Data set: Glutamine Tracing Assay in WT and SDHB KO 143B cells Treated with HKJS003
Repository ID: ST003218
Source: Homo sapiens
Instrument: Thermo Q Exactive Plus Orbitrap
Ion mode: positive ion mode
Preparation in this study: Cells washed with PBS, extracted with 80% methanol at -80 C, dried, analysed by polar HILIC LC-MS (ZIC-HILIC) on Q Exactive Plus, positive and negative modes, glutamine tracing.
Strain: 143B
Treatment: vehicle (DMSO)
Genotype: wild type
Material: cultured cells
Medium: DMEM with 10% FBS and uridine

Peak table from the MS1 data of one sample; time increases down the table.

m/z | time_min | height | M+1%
119.085 | 12.33 | 9.5e4 | -
231.069 | 12.33 | 6.1e4 | -
85.065 | 12.33 | 5.4e4 | -
134.097 | 12.33 | 5.4e4 | -
177.102 | 12.33 | 5.3e4 | -
283.227 | 12.33 | 5.3e4 | -
188.111 | 12.33 | 5.2e4 | -
221.075 | 12.35 | 7.0e4 | -
167.082 | 12.35 | 5.8e4 | -
165.139 | 12.35 | 5.6e4 | -
197.117 | 12.35 | 4.9e4 | -
165.071 | 12.35 | 4.5e4 | -
133.105 | 12.35 | 4.0e4 | -
172.156 | 12.35 | 3.5e4 | -
399.145 | 12.35 | 3.5e4 | -
169.095 | 12.38 | 4.3e5 | -
191.077 | 12.38 | 4.3e5 | -
147.118 | 12.38 | 8.2e4 | -
289.041 | 12.38 | 8.1e4 | -
267.059 | 12.38 | 8.0e4 | -
311.036 | 12.38 | 7.8e4 | -
196.170 | 12.38 | 6.3e4 | -
180.150 | 12.38 | 4.3e4 | -
210.109 | 12.40 | 1.2e5 | -
137.065 | 12.40 | 1.2e5 | -
289.054 | 12.40 | 9.5e4 | -
275.208 | 12.40 | 8.8e4 | -
250.051 | 12.40 | 8.2e4 | -
337.170 | 12.40 | 6.1e4 | -
186.185 | 12.40 | 5.5e4 | -
100.040 | 12.40 | 4.4e4 | -
225.173 | 12.42 | 8.7e4 | -
315.188 | 12.42 | 8.2e4 | -
88.079 | 12.42 | 5.6e4 | -
74.105 | 12.42 | 5.6e4 | -
157.080 | 12.42 | 4.8e4 | -
198.113 | 12.42 | 4.7e4 | -
226.086 | 12.42 | 4.4e4 | -
358.201 | 12.45 | 3.3e5 | 22
209.075 | 12.45 | 1.1e5 | -
133.101 | 12.45 | 6.2e4 | -
241.155 | 12.45 | 5.8e4 | -
137.064 | 12.47 | 2.2e5 | -
148.110 | 12.47 | 9.7e4 | -
173.129 | 12.47 | 8.0e4 | -
170.093 | 12.47 | 6.7e4 | -
163.123 | 12.47 | 5.8e4 | -
74.077 | 12.47 | 5.4e4 | -
163.098 | 12.47 | 4.8e4 | -
149.082 | 12.47 | 3.6e4 | -
327.094 | 12.50 | 1.1e5 | -
212.106 | 12.50 | 5.6e4 | -
244.059 | 12.50 | 5.6e4 | -
132.091 | 12.50 | 5.3e4 | -
164.070 | 12.50 | 4.5e4 | -
279.101 | 12.50 | 4.2e4 | -
367.135 | 12.52 | 2.7e5 | 15
366.041 | 12.52 | 1.7e5 | -
304.066 | 12.52 | 1.3e5 | -
251.135 | 12.52 | 8.9e4 | -
349.076 | 12.52 | 6.4e4 | -
171.157 | 12.52 | 5.6e4 | -
220.133 | 12.52 | 4.7e4 | -
210.149 | 12.52 | 4.2e4 | -
129.139 | 12.54 | 7.5e4 | -
360.033 | 12.54 | 7.0e4 | -
223.118 | 12.54 | 6.3e4 | -
438.379 | 12.54 | 5.4e4 | -
219.190 | 12.54 | 5.2e4 | -
198.149 | 12.54 | 5.0e4 | -
144.066 | 12.54 | 4.7e4 | -
194.154 | 12.57 | 7.9e4 | -
149.133 | 12.57 | 6.8e4 | -
303.214 | 12.57 | 6.6e4 | -
137.060 | 12.59 | 9.6e4 | -
178.086 | 12.59 | 7.5e4 | -
190.108 | 12.59 | 5.1e4 | -
153.077 | 12.59 | 4.9e4 | -
150.103 | 12.59 | 4.8e4 | -
119.086 | 12.62 | 1.0e5 | -
73.029 | 12.62 | 5.9e4 | -
93.057 | 12.64 | 8.2e4 | -
196.133 | 12.64 | 6.0e4 | -
117.139 | 12.64 | 6.0e4 | -
119.061 | 12.64 | 5.5e4 | -
138.068 | 12.66 | 4.1e5 | 9
110.055 | 12.66 | 4.5e4 | -
198.113 | 12.66 | 3.7e4 | -
94.066 | 12.69 | 3.8e5 | -
137.122 | 12.69 | 7.0e4 | -
137.089 | 12.69 | 6.4e4 | -
399.250 | 12.69 | 5.1e4 | -
214.180 | 12.69 | 5.0e4 | -
124.059 | 12.69 | 4.9e4 | -
100.040 | 12.69 | 4.5e4 | -
133.076 | 12.71 | 8.4e4 | -
107.071 | 12.71 | 7.2e4 | -
236.957 | 12.71 | 5.6e4 | -
155.129 | 12.74 | 2.2e5 | -
255.098 | 12.74 | 1.4e5 | -
220.925 | 12.74 | 1.2e5 | -
151.112 | 12.74 | 6.7e4 | -
166.098 | 12.74 | 5.8e4 | -
140.143 | 12.74 | 5.6e4 | -
237.955 | 12.74 | 5.3e4 | -
151.035 | 12.76 | 3.7e5 | -
95.050 | 12.76 | 7.2e4 | -
137.054 | 12.78 | 8.9e4 | -
218.984 | 12.78 | 7.4e4 | -
137.096 | 12.78 | 7.3e4 | -
137.086 | 12.78 | 6.8e4 | -
142.142 | 12.78 | 5.6e4 | -
168.077 | 12.78 | 5.2e4 | -
155.129 | 12.81 | 2.1e5 | -
272.186 | 12.81 | 6.1e4 | -
165.071 | 12.81 | 5.0e4 | -
106.053 | 12.81 | 4.5e4 | -
116.071 | 12.83 | 4.0e5 | -
179.107 | 12.83 | 5.1e4 | -
150.027 | 12.83 | 4.1e4 | -
158.093 | 12.86 | 2.8e5 | -
175.126 | 12.86 | 1.5e5 | -
175.110 | 12.86 | 1.5e5 | -
198.104 | 12.86 | 6.9e4 | -
157.108 | 12.86 | 5.2e4 | -
128.954 | 12.88 | 3.5e5 | -
104.107 | 12.88 | 2.1e5 | -
238.115 | 12.88 | 1.2e5 | -
137.082 | 12.88 | 9.2e4 | -
236.164 | 12.88 | 7.2e4 | -
75.103 | 12.88 | 7.2e4 | -
169.086 | 12.88 | 4.3e4 | -
130.098 | 12.90 | 2.1e5 | -
141.114 | 12.90 | 9.4e4 | -
119.085 | 12.90 | 7.0e4 | -
225.149 | 12.90 | 6.7e4 | -
297.243 | 12.90 | 6.7e4 | -
213.112 | 12.90 | 6.7e4 | -
295.078 | 12.90 | 5.9e4 | -
386.207 | 12.90 | 5.1e4 | -
219.109 | 12.93 | 3.2e5 | -
146.165 | 12.93 | 1.5e5 | -
137.083 | 12.93 | 1.1e5 | -
196.170 | 12.93 | 6.5e4 | -
251.201 | 12.93 | 6.0e4 | -
237.081 | 12.93 | 5.8e4 | -
391.284 | 12.93 | 5.0e4 | -
180.150 | 12.93 | 4.7e4 | -
133.101 | 12.95 | 5.9e4 | -
176.116 | 12.98 | 3.8e5 | -
150.078 | 12.98 | 1.3e5 | -
317.060 | 12.98 | 7.6e4 | -
190.108 | 12.98 | 5.6e4 | -
208.170 | 12.98 | 4.8e4 | -
213.075 | 13.00 | 6.4e4 | -
140.143 | 13.00 | 5.5e4 | -
239.201 | 13.00 | 5.5e4 | -
131.082 | 13.00 | 5.0e4 | -
761.221 | 13.00 | 5.0e4 | -
163.098 | 13.00 | 4.6e4 | -
106.033 | 13.00 | 3.3e4 | -
219.083 | 13.02 | 2.3e5 | -
175.113 | 13.02 | 1.6e5 | -
119.086 | 13.02 | 8.8e4 | -
208.133 | 13.02 | 6.5e4 | -
126.077 | 13.02 | 6.2e4 | -
138.055 | 13.02 | 4.9e4 | -
170.093 | 13.02 | 4.4e4 | -
215.158 | 13.07 | 4.5e4 | -
145.142 | 13.10 | 7.2e4 | -
70.049 | 13.10 | 6.3e4 | -
89.055 | 13.10 | 5.3e4 | -
167.082 | 13.10 | 4.8e4 | -
130.154 | 13.12 | 1.7e5 | -
93.070 | 13.12 | 4.9e4 | -
206.118 | 13.12 | 4.6e4 | -
169.097 | 13.14 | 6.6e4 | -
198.185 | 13.14 | 6.1e4 | -
314.105 | 13.14 | 4.2e4 | -
165.048 | 13.14 | 3.4e4 | -
139.050 | 13.17 | 4.7e4 | -
191.129 | 13.17 | 4.5e4 | -
241.155 | 13.17 | 4.3e4 | -
120.102 | 13.19 | 7.8e4 | -
239.164 | 13.19 | 6.0e4 | -
183.975 | 13.22 | 8.1e4 | -
181.031 | 13.22 | 5.5e4 | -
162.907 | 13.22 | 4.1e4 | -
217.950 | 13.22 | 3.9e4 | -
87.094 | 13.22 | 3.7e4 | -
188.107 | 13.22 | 3.6e4 | -
222.112 | 13.24 | 5.6e4 | -
160.153 | 13.24 | 4.6e4 | -
438.379 | 13.24 | 3.5e4 | -
246.170 | 13.26 | 5.6e4 | -
84.056 | 13.26 | 4.7e4 | -
179.143 | 13.26 | 4.3e4 | -
237.148 | 13.26 | 4.2e4 | -
110.055 | 13.26 | 4.0e4 | -
167.093 | 13.26 | 3.9e4 | -
